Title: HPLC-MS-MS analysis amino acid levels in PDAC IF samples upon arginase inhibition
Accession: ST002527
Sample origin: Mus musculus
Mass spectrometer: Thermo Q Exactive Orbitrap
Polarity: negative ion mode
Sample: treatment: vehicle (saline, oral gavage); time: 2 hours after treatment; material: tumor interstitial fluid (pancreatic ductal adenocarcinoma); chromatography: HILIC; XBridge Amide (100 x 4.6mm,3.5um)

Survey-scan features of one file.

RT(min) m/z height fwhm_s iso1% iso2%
6.68 243.0623 2.4e6 9 9 -
6.68 166.0181 1.3e6 10 3 3
6.70 112.0517 1.9e6 11 4 -
6.72 279.0390 4.4e6 9 9 30
6.72 155.0019 1.5e6 9 - -
6.75 226.9965 6.3e7 7 7 33
6.75 134.8948 8.3e6 6 - -
6.75 99.0087 3.6e6 6 - -
6.75 136.8918 2.6e6 6 - -
6.75 94.9251 9.5e5 4 - -
6.75 145.0143 8.5e5 9 - -
6.75 135.8949 8.1e5 6 - -
6.77 92.9280 1.9e6 18 - -
6.77 130.8893 1.0e6 9 8 36
6.77 116.9725 9.8e5 12 - -
6.77 128.8923 8.9e5 11 - -
6.80 108.9020 2.3e6 26 - -
6.80 110.8991 1.6e6 26 - -
6.85 61.9883 1.1e6 15 - -
6.95 89.0247 2.0e7 13 3 -
6.95 124.9915 1.0e6 14 2 3
6.95 70.9462 9.2e5 12 - -
6.98 75.0089 8.8e5 11 - -
7.00 117.0194 3.6e6 14 4 -
7.00 145.0508 3.3e6 12 5 -
7.00 94.9906 9.2e5 18 - -
7.03 128.0354 2.1e7 15 6 1
7.03 133.0521 6.2e6 13 - -
7.03 116.0354 1.6e6 16 5 -
7.05 89.0246 4.8e7 6 - -
7.05 157.0368 1.3e7 6 4 -
7.05 61.9883 2.8e6 15 - -
7.05 208.9348 2.6e6 6 - -
7.05 92.9280 2.4e6 6 - -
7.05 142.0511 1.7e6 15 - -
7.05 94.9251 1.6e6 23 - -
7.05 185.0224 9.6e5 7 - -
7.05 210.9317 9.3e5 6 - -
7.05 158.0824 9.2e5 18 10 -
7.08 132.0126 6.3e6 7 3 3
7.08 208.9859 4.9e6 9 5 28
7.08 267.0735 4.3e6 6 11 -
7.08 129.0195 4.0e6 9 4 -
7.08 191.0199 4.0e6 6 6 22
7.08 303.0505 3.3e6 6 9 31
7.08 173.0093 3.3e6 6 4 -
7.08 298.9898 2.1e6 4 - -
7.08 300.0396 2.0e6 6 7 -
7.08 60.0171 1.9e6 10 - -
7.08 147.0301 1.7e6 7 5 -
7.08 99.0087 1.6e6 7 - -
7.08 226.0125 1.4e6 9 9 30
7.08 61.0180 1.2e6 10 - -
7.08 111.0088 8.3e5 7 - -
7.10 151.0262 9.8e7 7 5 -
7.10 226.9965 2.3e7 9 6 33
7.10 134.8947 5.9e6 11 - -
7.10 141.0170 4.2e6 9 4 -
7.10 203.0827 3.3e6 7 10 -
7.10 156.9909 2.0e6 7 - -
7.10 187.0024 1.9e6 10 6 29
7.10 89.0021 1.8e6 4 - -
7.10 136.8917 1.8e6 11 - -
7.10 152.0234 1.2e6 9 - -
7.10 255.2330 8.6e5 10 - -
7.13 103.0400 2.2e7 16 4 -
7.13 218.1034 1.8e7 8 7 -
7.13 174.0990 1.3e7 9 - -
7.13 164.0718 1.1e7 10 8 -
7.13 254.0801 5.6e6 8 9 40
7.13 89.0012 2.7e6 6 - -
7.13 89.1128 2.3e6 14 - -
7.13 171.0276 1.9e6 10 - -
7.13 201.0576 1.2e6 9 - -
7.15 125.0011 1.1e7 10 3 28
7.15 162.9571 1.7e6 13 - -
7.15 197.8080 1.0e6 8 - -
7.15 195.8109 9.1e5 8 - -
7.17 89.0246 1.6e9 11 3 1
7.20 187.0420 8.7e7 14 6 3
7.20 186.0457 2.1e7 14 6 24
7.20 221.0123 1.7e7 14 4 1
7.20 179.0562 8.7e6 10 7 2
7.20 201.0384 4.4e6 11 6 -
7.20 217.0120 4.0e6 11 7 7
7.20 293.0335 3.1e6 13 10 -
7.20 130.0510 2.9e6 10 - -
7.20 146.9831 2.1e6 14 - -
7.22 89.0247 1.3e9 14 4 1
7.22 71.0139 1.1e6 14 - -
7.27 199.0379 9.5e6 10 6 15
7.27 89.0028 2.2e6 6 - -
7.27 89.0335 2.1e6 9 - -
7.27 253.0929 1.8e6 9 11 -
7.27 89.0317 1.4e6 13 - -
7.27 115.0207 1.4e6 17 - -
7.27 187.0491 1.1e6 9 - -
7.29 209.0667 2.1e6 9 10 -
7.29 241.0847 2.1e6 14 8 -
7.29 223.0823 1.9e6 13 12 -
7.29 89.0162 1.3e6 17 - -
7.29 157.0119 1.3e6 13 - -
7.31 91.0037 1.6e6 11 - -
7.34 89.0478 1.6e6 7 - -
7.34 160.0616 9.0e5 8 - -
7.36 127.0013 2.9e6 7 - -
7.36 112.9856 1.0e6 16 - -
7.43 137.1046 3.2e7 13 0 -
7.43 130.0874 3.0e7 24 6 -
7.43 90.0278 1.3e7 18 - -
7.43 152.9959 2.0e6 9 - -
7.43 142.9753 1.9e6 27 - -
7.43 136.1012 1.0e6 13 - -
7.43 89.0480 9.7e5 10 - -
7.48 137.0357 1.9e6 11 7 -
7.51 89.0247 2.5e8 9 0 -
7.51 75.0089 4.0e6 4 - -
7.51 131.0350 1.6e6 11 5 -
7.53 243.0622 9.8e5 10 11 -
7.53 258.0749 8.6e5 10 7 30
7.55 154.0577 2.3e7 10 0 4
7.55 148.0439 1.3e7 10 4 4
7.55 256.0594 4.7e6 11 7 28
7.55 65.0145 1.1e6 14 - -
7.55 153.0543 1.1e6 10 - -
7.57 142.9986 3.1e6 27 5 -
7.57 151.0613 2.6e6 10 5 6
7.57 187.0380 2.3e6 8 5 31
7.57 173.0092 2.1e6 27 7 -
7.60 75.0089 1.6e7 7 2 1
7.67 146.0460 4.2e6 11 6 -
7.72 222.1347 1.5e6 16 9 -
7.74 128.0354 2.7e7 10 5 1
7.74 156.9909 7.4e6 23 - -
7.74 61.0180 1.5e6 24 - -
7.74 134.0492 1.3e6 10 - -
7.77 190.0939 1.3e7 10 - -
7.77 180.0668 8.0e6 10 8 -
7.77 217.0031 2.1e6 29 - -
7.77 272.0542 1.6e6 9 9 33
7.77 146.0823 1.0e6 10 - -
7.79 116.0718 4.3e7 13 6 -
7.79 122.0856 2.8e7 11 0 -
7.79 121.0822 9.0e5 11 - -
7.81 126.0032 5.6e6 4 - -
7.84 89.0247 1.3e8 32 - -
7.86 105.0193 3.4e6 6 3 -
7.86 125.0063 1.9e6 7 - -
7.86 206.0105 9.1e5 17 7 -
7.86 125.0044 8.0e5 7 - -
7.88 124.0074 2.7e8 13 0 4
7.88 249.0220 1.3e7 10 3 9
7.88 125.0106 5.8e6 11 - -
7.88 61.0180 1.5e6 7 - -
7.88 79.9574 1.3e6 11 - -
7.88 286.9779 1.2e6 14 4 -
7.91 165.0194 1.5e6 19 - -
7.91 131.0461 8.1e5 11 - -
7.93 88.0407 2.0e6 13 - -
7.96 121.0295 8.8e5 99 9 -
7.96 221.9844 8.4e5 19 - -
8.03 135.0300 2.4e7 14 4 -
8.03 175.0249 2.3e7 10 6 1
8.03 114.0561 2.0e7 13 5 -
8.03 120.0699 1.2e7 13 - -
8.03 217.0483 2.5e6 10 5 32
8.03 147.0299 1.7e6 20 - -
8.03 65.0145 1.6e6 27 - -
8.03 127.0013 9.2e5 16 - -
8.05 226.9965 8.1e6 9 6 28
8.05 181.0719 3.5e6 12 6 -
8.05 90.0280 3.3e6 10 - -
8.05 208.9859 1.9e6 9 5 31
8.05 173.0093 1.8e6 10 6 8
8.05 142.9986 1.7e6 10 - -
8.05 304.0709 1.4e6 13 10 7
8.05 99.0086 1.2e6 7 6 -
8.08 61.9883 1.9e6 27 - -
8.10 245.0432 2.6e6 9 6 -
8.12 113.0245 6.8e6 15 6 -
8.12 60.0171 3.3e6 41 - -
8.12 242.0518 1.1e6 16 8 -
8.15 215.0329 6.2e7 15 7 32
8.15 179.0562 5.1e7 12 7 1
8.15 239.0772 1.3e7 12 8 1
8.15 119.0350 1.1e7 17 4 1
8.15 191.0198 6.3e6 17 6 1
8.15 71.0139 5.0e6 15 3 -
8.15 143.0350 4.7e6 13 7 -
8.15 131.0350 4.5e6 13 4 -
8.15 269.0877 3.0e6 13 11 2
8.15 367.1056 1.8e6 12 14 -
8.15 125.0179 1.8e6 10 - -
8.15 149.0456 1.6e6 15 6 -
8.15 225.0616 1.5e6 12 14 -
8.15 283.2643 1.0e6 328 - -
8.17 167.0212 3.1e7 10 5 -
8.17 85.0299 4.0e6 7 4 -
8.19 101.0243 9.8e6 14 4 1
8.19 60.0171 3.4e6 6 - -
8.19 165.0405 1.4e6 19 5 -
8.19 182.0321 1.1e6 9 6 -
8.22 161.0457 1.3e7 12 5 1
8.22 137.1046 3.8e6 14 - -
8.24 129.0194 2.3e7 12 5 1
8.24 85.0299 5.4e6 6 3 -
8.24 145.0143 1.8e6 10 5 -
8.32 88.0407 3.2e6 9 - -
8.32 61.9883 1.5e6 9 - -
8.32 75.0089 9.3e5 15 - -
8.32 127.0013 8.1e5 16 4 -
8.34 89.0247 7.0e7 12 - -
8.34 115.0037 2.9e6 7 3 -
8.34 73.0296 2.6e6 4 - -
8.37 114.0561 2.6e6 27 - -
8.37 155.0018 2.0e6 66 - -
8.37 99.0086 1.3e6 6 - -
8.39 195.0511 1.5e7 24 6 1
8.39 60.0171 2.8e6 10 2 -
8.39 108.0125 1.2e6 9 - -
8.39 103.0036 1.1e6 16 5 -
8.41 73.0296 9.7e6 10 3 -
8.46 117.0193 1.3e8 12 5 1
8.46 60.0171 2.7e6 6 2 -
8.46 137.1045 2.2e6 13 - -
8.46 99.0087 2.1e6 9 4 -
8.49 88.0407 4.5e7 11 3 -
8.49 130.0511 4.5e6 13 5 -
8.49 220.1190 1.2e6 11 10 -
8.51 130.0622 1.3e7 11 4 1
8.51 92.0476 7.2e6 9 - -
8.51 174.0409 5.7e6 9 6 1
8.51 87.0090 8.7e5 33 11 4
8.53 89.0247 6.1e7 9 - -
8.53 147.0300 1.6e7 9 5 1
8.53 65.0145 1.9e6 35 - -
8.56 112.0517 1.6e6 19 - -
8.56 120.0699 8.7e5 43 - -
8.58 118.0510 3.5e7 9 4 -
8.58 123.0615 3.0e7 10 0 1
8.58 61.9883 1.1e6 29 - -
8.58 122.0581 9.0e5 9 - -
8.60 74.0249 4.6e6 7 - -
8.63 89.0247 5.6e7 14 - -
8.65 316.1169 1.6e7 13 10 2
8.65 115.0037 3.6e6 4 - -
8.65 242.0799 3.2e6 13 6 -
8.65 85.0299 2.5e6 4 5 -
8.65 292.0723 1.0e6 13 10 34
8.68 173.0092 2.5e7 11 6 1
8.68 129.0195 1.4e7 11 5 1
8.68 111.0088 1.6e6 11 7 -
8.68 122.0856 1.4e6 23 - -
8.70 74.0248 1.2e7 6 - -
8.70 77.0287 2.8e6 9 - -
8.72 60.0171 3.3e6 29 - -
8.72 133.0091 1.1e6 13 - -
8.75 403.1492 2.3e6 9 15 3
8.77 133.0143 1.6e8 16 4 1
8.77 146.0459 1.2e8 12 6 1
8.77 128.0354 2.5e7 13 2 -
8.77 74.0249 1.6e7 11 2 -
8.77 152.0597 1.4e7 12 - -
8.77 77.0287 2.9e6 9 - -
8.77 102.0560 2.2e6 12 3 -
8.79 115.0037 8.1e6 10 4 1
8.79 71.0139 9.9e5 16 4 -
8.82 74.0249 1.3e7 6 2 -
8.82 133.0185 8.5e5 14 - -
8.87 145.0619 4.3e7 14 0 1
8.87 127.0514 5.8e6 13 4 -
8.87 61.0180 2.1e6 119 - -
8.89 89.0247 5.1e7 16 3 -
8.89 132.0303 2.4e7 10 4 1
8.89 214.0487 1.3e7 10 5 1
8.89 74.0249 7.5e6 6 - -
8.89 137.0407 7.4e6 10 - -
8.89 146.0650 2.0e6 9 12 3
8.89 160.0615 1.6e6 10 6 -
8.89 112.0517 1.5e6 22 - -
8.89 243.0388 1.1e6 12 7 6
8.92 154.0623 1.5e7 4 5 -
8.92 88.0407 5.7e6 17 - -
8.92 103.0400 1.2e6 19 - -
8.94 163.0735 1.5e7 9 - -
8.94 104.0353 9.0e6 10 3 1
8.94 108.0424 8.5e6 10 - -
8.94 131.0463 5.9e6 12 4 -
8.94 65.0145 2.0e6 17 - -
8.96 119.0170 1.4e6 12 4 4
8.99 179.1053 2.4e7 13 1 1
8.99 136.0994 1.1e7 13 - -
8.99 174.0885 2.1e6 13 6 -
8.99 131.0826 1.1e6 12 - -
9.01 202.0124 1.6e6 10 6 7
9.01 206.0194 1.2e6 10 - -
9.04 277.0822 3.9e6 12 3 7
9.04 375.0596 1.4e6 10 6 14
9.04 156.9835 8.7e5 10 - -
9.08 187.0015 1.3e6 16 5 8
9.11 156.9909 1.6e8 14 5 7
9.11 352.9452 7.9e6 10 8 20
9.11 254.9679 7.8e6 12 6 13
9.11 142.9752 5.6e6 14 3 6
9.11 450.9222 2.9e6 9 10 29
9.11 132.9465 1.7e6 14 - -
9.11 171.0065 1.1e6 14 - -
9.11 341.1093 1.1e6 13 14 -
9.13 161.0454 1.0e6 17 6 -
9.13 401.1305 1.0e6 13 14 3
9.16 434.9484 3.5e6 7 10 19
9.16 65.0145 1.5e6 10 - -
9.18 336.9712 9.2e6 9 8 13
9.18 60.0171 3.5e6 7 - -
9.20 238.9939 1.3e7 11 6 6
9.20 418.9744 6.9e6 9 12 13
9.23 306.9814 1.0e6 11 9 10
9.23 255.2330 9.9e5 322 20 -
9.25 141.0170 4.9e8 9 - -
9.25 320.9972 2.3e7 13 8 6
9.25 403.0005 1.5e7 13 11 6
9.28 485.0033 7.2e6 18 14 8
9.28 60.0171 3.6e6 10 - -
9.30 116.9725 3.6e6 11 3 30
9.32 141.0093 1.5e6 23 - -
9.32 141.0356 1.2e6 11 - -
9.32 141.0767 8.4e5 14 - -
9.35 140.9718 1.6e6 17 5 -
9.35 140.9966 8.3e5 13 - -
9.37 127.0014 1.8e7 23 - -
9.37 389.0311 1.3e6 47 - -
9.37 140.9549 1.0e6 8 - -
9.39 60.0171 3.1e6 10 - -
9.39 141.0244 1.7e6 55 10 -
9.39 141.0633 1.6e6 13 - -
9.39 124.0016 1.1e6 55 - -
9.39 141.0074 9.0e5 24 - -
9.42 141.0111 3.8e6 21 4 -
9.44 179.0562 5.6e6 14 6 -
9.44 140.9571 9.9e5 13 - -
9.46 239.0772 7.8e6 13 10 2
9.46 209.0043 2.6e6 51 - -
9.46 141.0612 1.3e6 9 - -
9.49 171.0276 3.5e6 54 7 -
9.51 141.0170 5.7e8 15 4 1
9.51 223.0200 9.2e7 52 6 1
9.51 305.0232 9.0e7 48 9 2
9.51 469.0295 2.4e7 45 13 3
9.51 291.0074 3.8e6 48 - -
9.51 373.0109 2.2e6 38 12 -
9.54 387.0265 5.7e7 47 11 -
9.54 455.0139 1.3e6 37 13 -
9.54 280.9786 8.4e5 54 9 34
9.56 116.9725 3.7e6 6 - -
9.58 141.0169 5.5e8 7 - -
9.58 124.0074 1.5e6 6 - -
9.63 141.0618 1.5e6 15 - -
9.68 140.9988 9.0e5 33 - -
9.70 89.0247 1.8e7 21 - -
9.70 116.9725 3.1e6 8 - -
9.72 140.9708 1.3e6 8 - -
9.82 60.0171 3.7e6 28 - -
9.84 141.0628 1.4e6 16 - -
9.84 140.9570 9.5e5 18 - -
9.86 116.9725 2.9e6 8 - -
9.86 141.0362 1.1e6 34 - -
9.89 89.0247 1.6e7 8 - -
9.89 60.0171 3.8e6 7 - -
9.89 119.0350 3.4e6 8 - -
9.96 141.0215 2.4e6 23 - -
9.96 140.9552 9.6e5 11 - -
9.96 417.3226 9.6e5 74 - -
9.98 116.9725 3.0e6 22 3 -
9.98 140.9725 1.4e6 17 - -
9.98 141.1926 9.1e5 28 - -
10.01 60.0171 3.6e6 7 - -
10.01 141.0125 3.5e6 19 4 -
10.01 345.0159 1.1e6 25 - -
10.01 141.0610 1.1e6 19 7 -
10.03 263.0124 1.0e6 23 - -
10.03 140.9703 1.0e6 7 - -
10.03 140.9567 8.3e5 13 - -
10.05 61.0180 1.9e6 9 - -
10.08 60.0171 3.6e6 6 - -
10.08 119.0350 3.5e6 15 - -
10.12 60.0171 3.7e6 7 - -
10.15 89.0247 1.9e7 20 - -
10.15 61.0180 2.1e6 12 - -
10.17 179.0382 3.9e6 10 4 3
10.17 119.0171 3.8e6 10 3 4
10.17 155.0018 2.1e6 24 - -
10.17 221.0308 1.5e6 7 - -
10.17 65.0145 1.5e6 58 - -
10.22 156.9910 6.8e6 266 - -
10.22 60.0171 3.1e6 6 - -
10.22 128.0354 1.2e6 7 - -
10.27 89.0247 2.1e7 6 - -
10.27 60.0172 2.7e6 6 - -
10.27 65.0145 1.8e6 19 - -
10.29 88.0407 1.9e6 16 - -
